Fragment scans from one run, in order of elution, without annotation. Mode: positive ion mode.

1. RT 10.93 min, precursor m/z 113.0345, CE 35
masses = { 57.053, 67.098, 69.071, 85.085, 95.071, 96.084, 104.056 };
heights = { 5, 8, 4, 100, 76, 53, 9 };

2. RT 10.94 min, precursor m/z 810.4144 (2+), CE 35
masses = { 666.084, 679.818, 680.506, 722.607, 736.346, 737.071, 788.087, 793.555, 801.738, 1065.384, 1164.417, 1165.487, 1221.449, 1222.502 };
heights = { 23, 46, 53, 20, 100, 90, 28, 10, 25, 14, 33, 18, 13, 10 };

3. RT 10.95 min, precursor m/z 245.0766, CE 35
masses = { 113.031, 227.124 };
heights = { 100, 3 };

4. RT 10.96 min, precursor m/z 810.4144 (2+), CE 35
masses = { 666.553, 679.858, 680.508, 723.100, 736.164, 736.773, 737.486, 788.524, 802.060, 1066.404, 1164.496, 1165.543, 1221.473, 1222.507 };
heights = { 11, 22, 43, 14, 7, 100, 17, 17, 58, 8, 15, 18, 7, 9 };

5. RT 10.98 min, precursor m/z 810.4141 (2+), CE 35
masses = { 666.054, 679.796, 680.414, 681.073, 722.661, 736.574, 737.525, 787.850, 788.623, 801.859, 1065.406, 1164.462, 1165.473, 1221.475 };
heights = { 12, 29, 22, 8, 12, 100, 18, 10, 9, 15, 9, 18, 11, 8 };

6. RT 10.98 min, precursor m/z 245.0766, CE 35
masses = { 97.087, 114.995, 116.104, 133.167, 155.103, 186.877, 198.125, 199.081, 201.143, 203.029, 217.047, 226.180, 227.061, 228.166 };
heights = { 19, 6, 9, 18, 9, 10, 6, 12, 10, 14, 6, 21, 100, 13 };

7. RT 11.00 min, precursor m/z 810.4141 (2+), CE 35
masses = { 666.566, 680.230, 680.901, 723.086, 736.708, 737.497, 788.246, 801.803, 802.497, 1065.398, 1066.466, 1164.425, 1165.464, 1222.404 };
heights = { 12, 56, 11, 15, 100, 27, 16, 29, 37, 7, 8, 14, 20, 9 };

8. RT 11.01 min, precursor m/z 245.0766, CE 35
masses = { 113.027, 227.096 };
heights = { 100, 2 };

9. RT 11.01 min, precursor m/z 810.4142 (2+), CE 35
masses = { 666.150, 680.097, 681.122, 722.393, 723.071, 736.606, 737.518, 788.043, 801.760, 1065.457, 1066.507, 1164.485, 1165.485, 1221.539 };
heights = { 12, 52, 10, 7, 8, 100, 19, 17, 13, 8, 5, 18, 13, 9 };

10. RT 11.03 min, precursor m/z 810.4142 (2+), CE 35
masses = { 666.561, 679.786, 680.478, 723.064, 736.329, 737.046, 788.190, 801.817, 802.475, 1065.498, 1066.506, 1164.501, 1165.477, 1222.513 };
heights = { 17, 21, 53, 13, 42, 100, 20, 36, 44, 9, 8, 23, 21, 12 };

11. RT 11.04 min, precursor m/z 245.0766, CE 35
masses = { 113.056 };
heights = { 100 };

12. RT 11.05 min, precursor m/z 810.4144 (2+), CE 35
masses = { 666.156, 680.094, 681.107, 722.568, 736.342, 737.044, 738.044, 788.137, 801.790, 1065.362, 1164.440, 1165.487, 1221.456, 1222.497 };
heights = { 23, 96, 15, 18, 100, 83, 9, 29, 23, 14, 32, 21, 12, 11 };

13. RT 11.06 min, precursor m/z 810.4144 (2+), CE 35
masses = { 666.217, 679.901, 680.508, 723.096, 736.947, 788.293, 793.645, 801.918, 802.518, 1066.399, 1164.399, 1165.513, 1166.485, 1222.548 };
heights = { 11, 12, 47, 11, 100, 8, 7, 11, 41, 9, 9, 16, 7, 8 };

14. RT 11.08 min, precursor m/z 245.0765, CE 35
masses = { 113.015 };
heights = { 100 };

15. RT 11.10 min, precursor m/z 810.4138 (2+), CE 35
masses = { 666.148, 680.131, 680.990, 722.821, 736.694, 737.559, 788.195, 801.842, 802.545, 1065.529, 1066.514, 1164.471, 1165.494, 1222.480 };
heights = { 13, 48, 11, 15, 100, 17, 14, 31, 32, 7, 6, 15, 18, 9 };

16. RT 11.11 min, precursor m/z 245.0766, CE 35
masses = { 96.009, 97.092, 115.090, 133.042, 154.973, 187.010, 199.111, 200.179, 200.974, 203.131, 204.058, 217.112, 227.084, 228.226 };
heights = { 10, 46, 16, 34, 9, 20, 22, 7, 12, 19, 9, 8, 100, 24 };

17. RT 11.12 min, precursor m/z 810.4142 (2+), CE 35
masses = { 666.060, 679.841, 680.451, 681.052, 723.068, 736.592, 737.657, 788.112, 793.527, 801.764, 1065.456, 1164.472, 1165.452, 1221.505 };
heights = { 12, 34, 18, 8, 8, 100, 17, 16, 7, 14, 7, 19, 11, 8 };

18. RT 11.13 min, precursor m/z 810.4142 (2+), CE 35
masses = { 666.619, 679.846, 680.508, 723.131, 736.360, 736.985, 788.518, 802.342, 1065.462, 1066.446, 1164.438, 1165.497, 1166.541, 1222.449 };
heights = { 11, 12, 54, 13, 14, 100, 15, 54, 6, 6, 12, 20, 6, 9 };

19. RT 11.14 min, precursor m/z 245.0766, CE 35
masses = { 113.121 };
heights = { 100 };

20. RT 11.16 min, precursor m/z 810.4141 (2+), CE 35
masses = { 666.686, 679.777, 680.479, 723.066, 736.753, 737.504, 788.229, 801.838, 802.468, 1065.453, 1066.519, 1164.457, 1165.485, 1222.519 };
heights = { 13, 20, 52, 12, 100, 20, 13, 26, 38, 8, 8, 14, 20, 8 };

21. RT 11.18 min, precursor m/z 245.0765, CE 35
masses = { 113.003, 227.063 };
heights = { 100, 2 };

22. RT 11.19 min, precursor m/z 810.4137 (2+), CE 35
masses = { 665.897, 666.686, 679.882, 680.548, 722.591, 736.583, 737.580, 787.797, 788.570, 801.729, 1065.343, 1164.531, 1165.548, 1221.509 };
heights = { 9, 9, 33, 25, 12, 100, 19, 10, 10, 11, 7, 20, 11, 8 };

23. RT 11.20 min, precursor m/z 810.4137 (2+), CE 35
masses = { 666.160, 680.167, 681.040, 722.746, 736.690, 737.497, 788.301, 801.852, 802.514, 1065.468, 1066.459, 1164.375, 1165.464, 1222.528 };
heights = { 16, 56, 9, 14, 100, 18, 18, 32, 31, 7, 8, 17, 18, 7 };

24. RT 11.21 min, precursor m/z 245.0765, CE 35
masses = { 113.021 };
heights = { 100 };

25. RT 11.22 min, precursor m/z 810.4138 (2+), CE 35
masses = { 666.075, 679.804, 680.580, 722.624, 736.306, 737.084, 787.864, 788.556, 801.763, 1065.443, 1164.394, 1165.450, 1221.426, 1222.511 };
heights = { 22, 49, 56, 24, 100, 92, 16, 18, 21, 15, 32, 23, 13, 10 };

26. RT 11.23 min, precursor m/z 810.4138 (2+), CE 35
masses = { 666.152, 679.841, 680.556, 722.659, 736.691, 737.532, 788.229, 801.797, 802.489, 1065.454, 1066.476, 1164.484, 1165.450, 1222.524 };
heights = { 14, 24, 40, 12, 100, 22, 15, 28, 33, 9, 6, 17, 16, 7 };

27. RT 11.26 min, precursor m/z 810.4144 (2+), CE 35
masses = { 666.333, 680.158, 681.013, 722.769, 736.746, 737.551, 788.234, 802.409, 1065.597, 1066.546, 1164.455, 1165.522, 1166.506, 1222.528 };
heights = { 17, 47, 16, 14, 100, 22, 14, 55, 7, 7, 14, 19, 6, 9 };

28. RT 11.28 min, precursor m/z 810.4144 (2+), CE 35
masses = { 665.904, 666.672, 680.083, 681.006, 722.623, 736.598, 737.529, 787.755, 788.617, 793.216, 801.876, 1065.445, 1164.464, 1165.513 };
heights = { 8, 9, 53, 12, 14, 100, 20, 10, 8, 7, 13, 7, 19, 12 };

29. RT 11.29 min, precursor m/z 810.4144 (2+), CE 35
masses = { 665.823, 666.539, 679.764, 680.490, 722.705, 736.663, 737.483, 788.207, 802.179, 1065.423, 1164.431, 1165.472, 1221.480, 1222.411 };
heights = { 7, 13, 23, 45, 16, 100, 28, 14, 67, 8, 17, 19, 6, 6 };

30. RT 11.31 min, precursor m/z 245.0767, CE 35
masses = { 112.977, 227.093 };
heights = { 100, 2 };

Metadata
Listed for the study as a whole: Jatropha curcas, blank sample
Mass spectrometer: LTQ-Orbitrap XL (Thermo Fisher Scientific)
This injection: dev stage: stage 1 (female flower-buds); organism: Jatropha curcas; tissue: fruit; isolate: KDRI2022_SE15_JC0001
Dataset: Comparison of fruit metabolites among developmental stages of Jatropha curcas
